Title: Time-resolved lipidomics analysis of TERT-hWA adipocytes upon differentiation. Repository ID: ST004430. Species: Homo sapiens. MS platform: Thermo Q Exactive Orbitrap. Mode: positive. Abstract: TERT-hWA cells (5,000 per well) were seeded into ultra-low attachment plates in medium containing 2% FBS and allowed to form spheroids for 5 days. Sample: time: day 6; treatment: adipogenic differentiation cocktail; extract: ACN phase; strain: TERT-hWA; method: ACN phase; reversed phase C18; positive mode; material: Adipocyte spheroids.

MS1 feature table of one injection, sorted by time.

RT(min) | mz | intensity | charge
2.11 | 429.1222 | 3.4e4 | -
2.11 | 340.2849 | 3.3e4 | -
2.11 | 507.1386 | 3.1e4 | -
2.16 | 722.5060 | 1.3e5 | -
2.16 | 491.1130 | 4.2e4 | -
2.16 | 513.0953 | 3.1e4 | -
2.16 | 370.3320 | 1.9e4 | -
2.20 | 401.2328 | 1.2e5 | -
2.20 | 390.2855 | 1.2e5 | -
2.20 | 418.2593 | 1.1e5 | -
2.20 | 367.2097 | 9.5e4 | -
2.20 | 480.3537 | 7.3e4 | -
2.20 | 362.2541 | 7.3e4 | -
2.20 | 284.2223 | 3.0e4 | -
2.20 | 290.1349 | 2.2e4 | -
2.25 | 329.2113 | 1.4e5 | -
2.25 | 374.2694 | 1.4e5 | -
2.25 | 294.8660 | 6.3e4 | -
2.25 | 466.3746 | 5.8e4 | -
2.25 | 253.2163 | 5.5e4 | -
2.25 | 298.2745 | 5.0e4 | -
2.25 | 492.3647 | 4.0e4 | -
2.25 | 514.3774 | 3.8e4 | 2
2.25 | 339.2528 | 3.0e4 | -
2.25 | 323.2216 | 2.9e4 | -
2.25 | 580.4167 | 2.9e4 | -
2.25 | 287.1545 | 1.8e4 | -
2.29 | 258.2795 | 1.5e5 | -
2.29 | 422.3483 | 1.3e5 | -
2.29 | 306.8520 | 1.2e5 | -
2.29 | 269.2095 | 1.1e5 | -
2.29 | 261.2428 | 1.1e5 | -
2.29 | 278.2694 | 7.0e4 | -
2.29 | 446.8266 | 3.0e4 | -
2.29 | 307.3040 | 2.9e4 | -
2.29 | 516.3069 | 2.8e4 | -
2.29 | 382.8376 | 2.6e4 | -
2.29 | 308.2071 | 2.2e4 | -
2.29 | 360.2383 | 2.2e4 | -
2.29 | 294.1703 | 1.9e4 | -
2.29 | 320.2437 | 1.7e4 | -
2.33 | 376.2851 | 1.3e5 | -
2.33 | 529.3832 | 1.1e5 | -
2.33 | 808.5424 | 1.0e5 | -
2.33 | 313.2158 | 4.2e4 | -
2.33 | 470.3511 | 4.2e4 | -
2.33 | 542.4272 | 3.9e4 | -
2.33 | 448.3387 | 3.4e4 | -
2.33 | 558.4032 | 2.9e4 | -
2.33 | 408.3324 | 2.3e4 | -
2.38 | 378.3219 | 1.3e5 | -
2.38 | 507.3699 | 1.3e5 | -
2.38 | 284.8701 | 1.2e5 | -
2.38 | 350.2907 | 6.9e4 | -
2.38 | 498.4009 | 4.0e4 | -
2.38 | 536.3908 | 3.9e4 | -
2.38 | 283.1757 | 2.2e4 | -
2.38 | 319.2247 | 1.9e4 | -
2.42 | 544.3410 | 1.5e5 | 1
2.42 | 764.5164 | 9.8e4 | -
2.42 | 318.2642 | 5.2e4 | -
2.42 | 346.8805 | 4.5e4 | -
2.42 | 394.2963 | 3.9e4 | -
2.42 | 258.2431 | 3.9e4 | -
2.47 | 720.4901 | 9.0e4 | -
2.47 | 530.4058 | 7.1e4 | -
2.47 | 429.3192 | 7.1e4 | -
2.47 | 454.3746 | 4.5e4 | -
2.52 | 584.4379 | 6.7e4 | -
2.52 | 418.2957 | 6.4e4 | -
2.52 | 412.3064 | 4.2e4 | -
2.52 | 294.8786 | 3.5e4 | -
2.52 | 301.2934 | 2.9e4 | -
2.52 | 420.8250 | 2.1e4 | -
2.52 | 406.2449 | 2.0e4 | -
2.56 | 409.3724 | 1.2e5 | -
2.56 | 520.3409 | 1.0e5 | 1
2.56 | 262.8882 | 9.7e4 | -
2.56 | 342.3006 | 8.1e4 | -
2.56 | 356.3890 | 7.0e4 | -
2.56 | 676.4639 | 5.9e4 | -
2.56 | 309.2041 | 5.7e4 | -
2.56 | 336.2905 | 4.7e4 | -
2.56 | 410.3483 | 3.7e4 | -
2.56 | 481.3571 | 2.4e4 | -
2.56 | 293.2478 | 2.4e4 | -
2.56 | 330.2280 | 2.1e4 | -
2.56 | 604.7906 | 1.9e4 | -
2.56 | 629.3703 | 1.9e4 | -
2.56 | 296.2072 | 1.8e4 | -
2.60 | 288.9222 | 1.3e5 | -
2.60 | 540.4118 | 1.1e5 | -
2.60 | 376.3426 | 8.7e4 | -
2.60 | 341.2668 | 6.4e4 | -
2.60 | 368.2800 | 6.3e4 | -
2.60 | 340.2486 | 5.6e4 | -
2.60 | 746.5632 | 3.8e4 | -
2.60 | 378.8386 | 3.8e4 | -
2.60 | 273.2246 | 3.0e4 | -
2.60 | 251.1280 | 2.3e4 | -
